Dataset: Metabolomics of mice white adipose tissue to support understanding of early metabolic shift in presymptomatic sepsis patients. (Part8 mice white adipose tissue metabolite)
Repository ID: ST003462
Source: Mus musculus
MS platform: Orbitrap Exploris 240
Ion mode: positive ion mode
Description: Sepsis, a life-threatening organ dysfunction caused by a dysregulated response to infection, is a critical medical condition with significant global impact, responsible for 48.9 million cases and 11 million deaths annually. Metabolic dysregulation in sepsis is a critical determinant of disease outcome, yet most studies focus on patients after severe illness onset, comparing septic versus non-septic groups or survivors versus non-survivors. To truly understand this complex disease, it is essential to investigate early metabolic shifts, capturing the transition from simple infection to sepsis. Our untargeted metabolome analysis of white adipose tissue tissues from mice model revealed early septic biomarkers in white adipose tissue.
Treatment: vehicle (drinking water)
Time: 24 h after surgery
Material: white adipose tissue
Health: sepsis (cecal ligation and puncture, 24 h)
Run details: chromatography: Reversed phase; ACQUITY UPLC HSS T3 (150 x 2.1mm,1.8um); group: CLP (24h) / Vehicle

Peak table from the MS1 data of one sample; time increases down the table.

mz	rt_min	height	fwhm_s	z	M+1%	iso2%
367.139	1.15	7.4e5	3	-	-	-
273.969	1.15	5.8e5	3	-	-	-
196.968	1.15	3.3e5	4	-	-	-
494.001	1.15	3.3e5	3	-	-	-
335.022	1.15	2.1e5	3	-	-	-
275.966	1.15	1.6e5	3	-	-	-
204.087	1.15	1.3e5	4	-	-	-
197.952	1.15	1.3e5	4	-	-	-
291.980	1.15	1.2e5	3	-	-	-
118.966	1.15	6.8e4	5	-	-	-
92.016	1.16	6.0e5	3	-	-	-
216.063	1.16	3.3e5	3	-	-	-
381.981	1.16	2.9e5	3	-	-	-
283.998	1.16	1.8e5	3	-	-	-
198.043	1.17	2.3e5	3	-	-	-
252.144	1.17	8.2e4	5	-	-	-
101.071	1.18	5.3e5	3	-	-	-
169.058	1.18	4.5e5	3	-	-	-
326.108	1.18	2.1e5	3	-	-	-
74.060	1.19	6.3e5	3	-	-	-
132.066	1.19	2.2e5	3	-	-	-
348.007	1.20	6.3e5	4	-	-	-
89.964	1.20	5.4e5	13	-	-	-
346.998	1.20	3.5e5	3	-	-	-
350.003	1.20	1.4e5	3	-	-	-
172.992	1.20	1.4e5	12	-	-	-
148.977	1.20	1.0e5	6	-	-	-
247.059	1.20	8.0e4	4	-	-	-
192.123	1.22	7.3e5	3	-	-	-
358.035	1.22	6.8e5	3	-	-	-
125.001	1.22	6.8e5	3	-	-	-
262.103	1.22	5.9e5	2	-	-	-
102.055	1.22	4.8e5	5	-	-	-
357.027	1.22	4.1e5	3	-	-	-
203.086	1.22	4.0e5	8	-	-	-
140.143	1.22	2.4e5	3	-	-	-
135.081	1.22	2.3e5	3	-	-	-
604.101	1.22	2.3e5	3	-	-	-
71.073	1.22	1.9e5	3	-	-	-
198.124	1.22	1.9e5	3	-	-	-
568.124	1.22	1.8e5	3	-	-	-
240.099	1.22	1.5e5	4	-	-	-
96.044	1.22	1.0e5	9	-	-	-
153.092	1.23	7.3e5	3	-	-	-
106.086	1.23	4.4e5	3	-	-	-
170.092	1.23	4.1e5	3	-	-	-
285.070	1.23	3.3e5	3	-	-	-
76.076	1.23	1.7e5	4	-	-	-
145.050	1.23	1.5e5	4	-	-	-
85.028	1.23	1.5e5	5	-	-	-
163.060	1.23	1.4e5	5	-	-	-
302.063	1.23	1.3e5	3	-	-	-
89.071	1.23	7.8e4	5	-	-	-
126.055	1.23	7.3e4	5	-	-	-
180.087	1.24	4.6e5	4	-	-	-
69.045	1.24	3.4e5	11	-	-	-
86.060	1.24	2.2e5	5	-	-	-
383.116	1.24	1.7e5	3	-	-	-
280.995	1.24	1.4e5	3	-	-	-
160.097	1.25	4.8e5	2	-	-	-
227.114	1.26	4.5e5	3	-	-	-
90.091	1.26	1.7e5	4	-	-	-
243.183	1.27	6.4e5	2	-	-	-
207.207	1.27	5.2e5	3	-	-	-
245.180	1.27	2.3e5	3	-	-	-
310.113	1.27	1.1e5	3	-	-	-
146.938	1.27	8.8e4	12	-	-	-
107.070	1.27	8.7e4	8	-	-	-
235.165	1.28	4.1e5	3	-	-	-
150.113	1.28	1.4e5	4	-	-	-
274.092	1.28	9.0e4	3	-	-	-
72.081	1.28	8.7e4	7	-	-	-
119.084	1.29	1.6e5	5	-	-	-
196.170	1.29	8.9e4	8	-	-	-
121.954	1.29	7.6e4	8	-	-	-
159.076	1.30	4.8e5	3	-	-	-
176.103	1.30	4.2e5	3	-	-	-
241.130	1.30	2.7e5	3	-	-	-
166.053	1.30	1.2e5	3	-	-	-
263.889	1.30	7.8e4	12	-	-	-
146.081	1.31	1.3e5	5	-	-	-
246.156	1.31	1.2e5	3	-	-	-
233.063	1.31	1.2e5	5	-	-	-
168.087	1.33	4.8e5	3	-	-	-
164.128	1.33	2.6e5	3	-	-	-
80.049	1.33	2.6e5	18	-	-	-
133.050	1.33	2.2e5	3	-	-	-
150.076	1.33	2.0e5	3	-	-	-
264.873	1.33	1.1e5	7	-	-	-
189.016	1.33	8.0e4	3	-	-	-
132.102	1.33	7.5e4	3	-	-	-
138.055	1.34	5.8e5	3	-	-	-
168.066	1.34	4.9e5	3	-	-	-
260.053	1.34	3.9e5	3	-	-	-
222.097	1.34	3.6e5	3	-	-	-
126.055	1.34	2.6e5	3	-	-	-
209.019	1.34	2.3e5	3	-	-	-
286.961	1.34	1.4e5	3	-	-	-
366.139	1.34	1.3e5	3	-	-	-
86.096	1.34	7.7e4	3	-	-	-
222.112	1.34	7.6e4	3	-	-	-
73.028	1.34	7.0e4	3	-	-	-
104.071	1.35	2.8e5	2	-	-	-
87.044	1.36	2.1e5	5	-	-	-
86.060	1.36	1.8e5	2	-	-	-
140.118	1.36	1.4e5	3	-	-	-
304.175	1.36	8.8e4	8	-	-	-
144.102	1.36	6.8e4	2	-	-	-
191.972	1.37	1.5e5	5	-	-	-
271.094	1.38	6.8e5	3	-	-	-
262.037	1.38	2.8e5	4	-	-	-
203.086	1.39	6.0e5	4	-	-	-
184.094	1.39	5.0e5	3	-	-	-
80.049	1.39	3.1e5	7	-	-	-
68.130	1.39	2.4e5	3	-	-	-
292.904	1.39	2.3e5	5	-	-	-
119.959	1.39	1.9e5	23	-	-	-
66.116	1.39	1.8e5	3	-	-	-
68.129	1.39	1.7e5	4	-	-	-
66.115	1.39	1.6e5	4	-	-	-
148.977	1.39	1.4e5	6	-	-	-
90.948	1.39	1.2e5	5	-	-	-
310.915	1.39	1.0e5	6	-	-	-
88.076	1.40	7.2e5	5	-	-	-
73.969	1.40	4.6e5	21	-	-	-
134.961	1.40	1.8e5	21	-	-	-
114.055	1.40	1.8e5	5	-	-	-
115.963	1.40	1.4e5	7	-	-	-
322.879	1.40	1.2e5	9	-	-	-
140.070	1.40	1.2e5	5	-	-	-
247.042	1.42	4.5e5	3	-	-	-
76.076	1.44	5.5e5	3	-	-	-
187.058	1.44	2.3e5	2	-	-	-
182.102	1.44	2.2e5	3	-	-	-
263.016	1.44	7.5e4	2	-	-	-
365.105	1.45	1.8e5	5	-	-	-
165.076	1.45	1.8e5	3	-	-	-
132.102	1.45	9.2e4	15	-	-	-
360.150	1.46	4.1e5	5	-	-	-
252.144	1.46	1.2e5	3	-	-	-
222.097	1.47	6.1e5	4	1	9	-
337.161	1.47	5.0e5	3	-	-	-
168.066	1.47	3.5e5	4	-	-	-
144.065	1.47	2.8e5	4	1	9	-
162.076	1.47	2.3e5	3	-	-	-
260.053	1.47	1.8e5	3	-	-	-
126.055	1.47	1.7e5	4	-	-	-
215.995	1.47	1.3e5	3	-	-	-
117.068	1.47	8.5e4	3	-	-	-
138.074	1.48	2.6e5	3	-	-	-
120.066	1.48	1.0e5	3	-	-	-
69.045	1.49	5.7e5	5	-	-	-
173.042	1.49	3.8e5	3	-	-	-
189.135	1.49	3.1e5	3	-	-	-
325.113	1.49	1.7e5	5	-	-	-
168.087	1.49	1.6e5	3	-	-	-
189.039	1.49	1.2e5	6	-	-	-
150.076	1.49	1.0e5	3	-	-	-
242.087	1.49	9.7e4	8	-	-	-
584.089	1.49	7.3e4	5	-	-	-
384.150	1.50	1.8e5	3	-	-	-
118.943	1.50	1.8e5	28	-	-	-
111.055	1.50	1.6e5	3	-	-	-
406.132	1.50	8.9e4	3	-	-	-
176.128	1.52	5.5e5	3	-	-	-
246.095	1.53	4.6e5	2	-	-	-
73.969	1.53	3.3e5	5	-	-	-
447.068	1.53	1.5e5	3	-	-	-
187.058	1.53	1.5e5	4	-	-	-
192.123	1.53	1.1e5	3	-	-	-
345.078	1.54	3.7e5	2	-	-	-
154.059	1.54	1.7e5	3	-	-	-
249.156	1.54	1.5e5	3	-	-	-
134.961	1.54	1.3e5	5	-	-	-
72.961	1.54	1.2e5	6	-	-	-
159.946	1.54	1.1e5	9	-	-	-
158.962	1.54	9.9e4	12	-	-	-
147.076	1.54	8.4e4	3	-	-	-
72.056	1.54	7.7e4	3	-	-	-
144.102	1.55	8.0e5	3	-	-	-
162.956	1.55	5.3e5	3	-	-	-
276.192	1.55	5.2e5	2	-	-	-
232.001	1.55	4.0e5	3	-	-	-
80.049	1.55	3.6e5	6	-	-	-
143.082	1.55	2.6e5	3	-	-	-
100.076	1.55	2.5e5	3	-	-	-
163.940	1.55	2.4e5	3	-	-	-
252.144	1.55	2.2e5	4	-	-	-
286.105	1.55	2.2e5	2	-	-	-
83.060	1.55	1.9e5	3	-	-	-
172.992	1.55	1.8e5	25	-	-	-
127.050	1.55	1.6e5	4	-	-	-
87.044	1.55	1.0e5	3	-	-	-
258.989	1.55	9.7e4	3	-	-	-
188.129	1.55	8.7e4	3	-	-	-
136.048	1.55	8.6e4	4	-	-	-
115.050	1.55	8.3e4	3	-	-	-
152.071	1.55	7.6e4	6	-	-	-
175.988	1.55	7.1e4	23	-	-	-
181.951	1.55	6.7e4	4	-	-	-
260.197	1.57	2.8e5	3	-	-	-
215.016	1.58	2.5e5	4	-	-	-
608.089	1.58	1.0e5	6	1	25	-
224.077	1.59	1.2e5	12	-	-	-
186.106	1.61	4.3e5	3	1	9	-
292.018	1.61	1.6e5	4	-	-	-
294.016	1.61	8.4e4	4	-	-	-
365.105	1.62	1.0e5	4	-	-	-
171.076	1.62	7.7e4	4	-	-	-
144.066	1.63	2.5e5	4	-	-	-
161.092	1.63	2.3e5	4	-	-	-
125.071	1.64	1.5e5	4	-	-	-
90.091	1.64	8.0e4	6	-	-	-
175.108	1.66	1.1e5	4	-	-	-
217.068	1.67	1.9e5	4	-	-	-
163.060	1.67	1.8e5	4	-	-	-
85.028	1.67	9.0e4	4	-	-	-
145.050	1.67	7.2e4	4	-	-	-
141.066	1.72	6.5e5	4	1	6	-
248.113	1.72	2.6e5	4	-	-	-
95.060	1.72	6.8e4	4	-	-	-
127.073	1.74	7.7e5	3	-	-	-
113.071	1.75	2.6e5	4	-	-	-
400.800	1.77	7.6e4	29	-	-	-
73.969	1.79	2.8e5	18	-	-	-
462.825	1.79	1.5e5	21	-	-	-
485.811	1.79	6.7e4	19	-	-	-
81.047	1.80	3.0e5	5	-	-	-
229.118	1.80	9.7e4	4	-	-	-
229.130	1.80	6.6e4	4	-	-	-
324.059	1.81	1.4e5	3	-	-	-
255.098	1.82	7.6e5	3	1	10	-
123.055	1.82	5.4e5	3	-	-	-
132.958	1.82	2.5e5	17	-	-	-
119.959	1.82	1.6e5	33	-	-	-
218.011	1.82	1.3e5	3	-	-	-
88.076	1.84	2.5e5	16	-	-	-
389.104	1.84	1.2e5	3	-	-	-
405.209	1.84	7.9e4	2	-	-	-
74.096	1.85	3.2e5	132	-	-	-
177.087	1.85	1.1e5	3	-	-	-
72.081	1.86	6.7e5	5	-	-	-
667.229	1.86	1.0e5	2	1	29	-
104.071	1.86	1.0e5	5	-	-	-
431.818	1.86	8.3e4	25	-	-	-
265.112	1.87	6.1e5	3	-	-	-
122.071	1.87	1.4e5	3	-	-	-
684.255	1.87	1.3e5	3	1	24	-
80.055	1.87	9.1e4	8	-	-	-
256.275	1.88	6.7e5	3	1	14	-
167.091	1.88	4.6e5	17	1	7	-
325.043	1.88	4.0e5	3	-	-	-
140.143	1.88	3.6e5	2	-	-	-
395.411	1.88	1.5e5	2	-	-	-
173.165	1.88	1.3e5	3	-	-	-
97.028	1.88	1.0e5	3	-	-	-
267.137	1.89	2.6e5	2	-	-	-
484.828	1.89	8.6e4	15	-	-	-
114.091	1.90	2.6e5	19	-	-	-
134.081	1.90	1.1e5	3	-	-	-
205.118	1.90	7.2e4	3	-	-	-
131.118	1.92	1.1e5	161	-	-	-
667.229	1.92	7.2e4	3	-	-	-
130.050	1.93	7.4e5	3	1	5	-
116.071	1.93	7.3e5	3	1	6	2
132.958	1.93	2.9e5	28	-	-	-
159.013	1.93	1.1e5	41	-	-	-
88.112	1.93	1.1e5	4	-	-	-
79.021	1.93	8.0e4	4	-	-	-
176.103	1.93	6.6e4	3	-	-	-
145.050	1.95	3.9e5	4	1	7	-
411.147	1.95	1.2e5	2	-	-	-
180.087	1.96	3.9e5	4	-	-	-
85.028	1.96	1.9e5	4	-	-	-
163.060	1.96	1.6e5	4	-	-	-
195.086	1.96	9.9e4	3	-	-	-
233.042	1.96	9.9e4	3	-	-	-
127.039	1.96	9.3e4	4	-	-	-
127.087	1.98	2.0e5	4	-	-	-
212.139	1.99	1.1e5	3	-	-	-
205.101	2.00	2.2e5	3	-	-	-
130.086	2.00	1.7e5	14	-	-	-
88.076	2.03	2.4e5	4	-	-	-
150.969	2.04	1.6e5	50	-	-	-
104.963	2.04	8.6e4	50	-	-	-
281.899	2.04	8.4e4	30	-	-	-
318.792	2.04	7.2e4	30	-	-	-
349.165	2.05	1.1e5	5	-	-	-
189.073	2.08	3.2e5	8	1	5	-
190.964	2.09	5.0e5	4	1	3	-
308.899	2.09	1.7e5	7	1	11	10
162.969	2.09	1.2e5	4	-	-	-
144.958	2.09	1.0e5	4	-	-	-
307.915	2.09	7.9e4	5	-	-	-
208.974	2.09	6.7e4	4	-	-	-
146.118	2.14	1.7e5	17	1	8	-
161.131	2.15	1.1e5	4	-	-	-
246.145	2.15	9.8e4	4	-	-	-
83.049	2.15	8.8e4	4	-	-	-
189.123	2.16	1.0e5	5	-	-	-
96.044	2.17	1.4e5	6	-	-	-
88.076	2.19	2.3e5	5	-	-	-
88.039	2.22	6.9e4	7	-	-	-
141.959	2.24	2.2e5	6	-	-	-
256.082	2.24	8.8e4	5	-	-	-
159.969	2.24	8.5e4	8	-	-	-
124.039	2.24	7.0e4	5	-	-	-
185.185	2.25	8.4e4	5	-	-	-
158.118	2.27	2.7e5	5	1	10	-
89.964	2.29	6.7e5	10	-	-	-
186.112	2.29	1.4e5	5	-	-	-
133.032	2.32	4.0e5	4	1	6	6
104.053	2.34	2.7e5	4	-	-	-
85.028	2.42	5.4e5	2	1	13	-
73.969	2.43	3.7e5	34	-	-	-
246.862	2.43	6.8e4	113	-	-	-
462.825	2.44	1.6e5	108	-	-	-
121.954	2.44	8.7e4	234	-	-	-
381.800	2.44	8.0e4	8	-	-	-
205.121	2.45	6.0e5	4	-	-	-
144.102	2.45	1.4e5	5	-	-	-
283.263	2.45	7.5e4	63	-	-	-
308.091	2.47	7.8e5	5	1	13	-
114.091	2.47	2.8e5	22	-	-	-
313.310	2.47	2.1e5	314	-	-	-
119.959	2.47	1.8e5	22	-	-	-
113.060	2.48	1.9e5	68	-	-	-
192.159	2.49	9.7e4	4	-	-	-
102.055	2.59	7.4e4	10	-	-	-
86.096	2.65	2.5e5	6	1	6	-
116.071	2.66	2.9e5	6	1	5	-
89.964	2.70	8.2e5	65	-	-	-
229.155	2.71	1.2e5	6	1	13	-
400.800	2.72	7.2e4	111	-	-	-
167.082	2.76	7.0e4	5	-	-	-
146.092	2.80	5.3e5	5	1	5	-
124.039	2.80	2.5e5	5	1	7	-
88.076	2.88	2.5e5	64	-	-	-
114.066	2.88	7.2e4	106	-	-	-
192.159	2.89	1.7e5	5	1	9	-
96.982	2.94	7.4e4	75	-	-	-
166.086	2.98	2.4e5	5	-	-	-
90.948	3.03	8.1e4	124	-	-	-
467.801	3.07	7.2e4	89	-	-	-
186.076	3.08	6.0e5	5	1	9	-
236.113	3.08	3.8e5	6	1	11	-
138.055	3.08	2.9e5	6	1	9	-
168.066	3.08	2.8e5	5	1	7	-
258.095	3.08	2.3e5	6	1	8	-
126.055	3.08	7.8e4	8	-	-	-
79.956	3.22	1.3e5	88	-	-	-
191.103	3.27	7.9e4	5	-	-	-
487.178	3.29	6.8e5	4	1	22	4
266.075	3.29	1.6e5	5	1	12	-
323.041	3.29	7.4e4	5	-	-	-
139.050	3.30	1.9e5	5	-	-	-
263.889	3.45	2.8e5	91	-	-	-
484.828	3.45	1.2e5	109	-	-	-
107.070	3.53	4.4e5	5	1	5	-
89.060	3.54	2.5e5	6	1	5	-
124.097	3.54	1.0e5	5	-	-	-
88.076	3.55	2.3e5	32	-	-	-
252.897	3.64	7.4e4	126	-	-	-
136.062	3.65	5.1e5	6	1	6	-
135.969	3.69	4.5e5	90	1	3	20
176.972	3.69	2.3e5	187	-	-	-
89.964	3.73	8.3e5	17	-	-	-
87.044	3.76	8.2e4	7	-	-	-
99.080	3.81	3.0e5	6	1	6	-
132.102	3.82	7.0e5	6	1	7	-
86.096	3.82	6.4e5	6	1	5	-
218.139	3.86	2.8e5	6	1	11	-
264.873	3.93	3.6e5	90	-	-	-
318.792	3.93	8.1e4	110	-	-	-
464.722	3.93	6.7e4	109	-	-	-
164.948	3.93	6.6e4	106	-	-	-
177.956	3.95	1.7e5	108	-	-	-
282.883	3.95	1.5e5	90	-	-	-
281.899	3.95	1.0e5	111	-	-	-
136.953	3.95	7.7e4	88	-	-	-
72.937	3.95	7.2e4	143	-	-	-
73.969	3.96	2.8e5	88	-	-	-
359.041	3.98	8.6e4	7	-	-	-
73.969	3.99	3.1e5	2	-	-	-
119.959	3.99	1.4e5	91	-	-	-
360.025	3.99	7.2e4	8	-	-	-
242.089	4.01	6.4e5	6	1	7	11
477.391	4.01	3.2e5	4	-	-	-
478.397	4.01	1.6e5	4	1	26	-
383.247	4.01	1.6e5	4	-	-	-
337.241	4.01	1.5e5	4	-	-	-
618.548	4.01	1.3e5	3	1	30	-
382.239	4.01	1.2e5	5	-	-	-
532.317	4.01	1.1e5	4	2	54	-
476.384	4.01	1.1e5	4	-	-	-
531.815	4.01	1.0e5	3	-	-	-
164.147	4.01	1.0e5	5	-	-	-
134.961	4.01	9.6e4	105	-	-	-
287.087	4.01	9.1e4	6	-	-	-
813.624	4.01	7.9e4	3	-	-	-
